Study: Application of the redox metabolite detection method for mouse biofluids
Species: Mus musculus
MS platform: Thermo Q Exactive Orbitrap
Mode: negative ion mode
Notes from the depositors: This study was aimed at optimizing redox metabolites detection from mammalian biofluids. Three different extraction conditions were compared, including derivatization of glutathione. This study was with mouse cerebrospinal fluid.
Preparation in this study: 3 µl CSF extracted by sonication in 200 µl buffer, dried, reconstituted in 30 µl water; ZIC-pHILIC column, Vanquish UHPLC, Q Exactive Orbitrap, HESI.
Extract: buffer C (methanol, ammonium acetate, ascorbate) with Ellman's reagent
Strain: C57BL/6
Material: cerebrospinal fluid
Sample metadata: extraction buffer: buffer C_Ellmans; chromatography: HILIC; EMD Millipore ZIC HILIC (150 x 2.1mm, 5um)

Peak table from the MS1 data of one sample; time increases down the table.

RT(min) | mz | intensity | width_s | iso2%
20.49 | 396.960 | 1.4e5 | 6 | -
20.49 | 432.921 | 1.1e5 | 6 | 18
20.49 | 160.949 | 9.1e4 | 35 | -
20.49 | 426.938 | 4.4e4 | 3 | -
20.51 | 282.903 | 3.9e4 | 32 | -
20.54 | 154.015 | 8.8e4 | 57 | -
20.56 | 220.887 | 2.4e5 | 26 | -
20.56 | 260.880 | 1.7e5 | 32 | -
20.56 | 342.826 | 6.9e4 | 24 | -
20.56 | 276.854 | 6.0e4 | 23 | -
20.56 | 200.942 | 4.8e4 | 39 | -
20.59 | 121.030 | 2.6e5 | 29 | -
20.59 | 138.942 | 1.4e5 | 39 | -
20.59 | 236.861 | 5.3e4 | 18 | -
20.59 | 262.878 | 3.1e4 | 21 | -
20.61 | 382.819 | 5.7e4 | 25 | -
20.61 | 118.958 | 4.1e4 | 39 | -
20.64 | 72.970 | 1.2e5 | 38 | -
20.64 | 448.790 | 5.2e4 | 24 | -
20.64 | 95.986 | 4.2e4 | 29 | -
20.64 | 294.179 | 3.8e4 | 3 | -
20.66 | 222.885 | 3.3e4 | 23 | -
20.82 | 99.009 | 9.4e4 | 48 | -
20.82 | 257.981 | 9.4e4 | 14 | -
20.84 | 96.977 | 5.0e4 | 9 | -
20.87 | 135.030 | 2.6e5 | 6 | -
20.92 | 134.047 | 3.3e4 | 8 | -
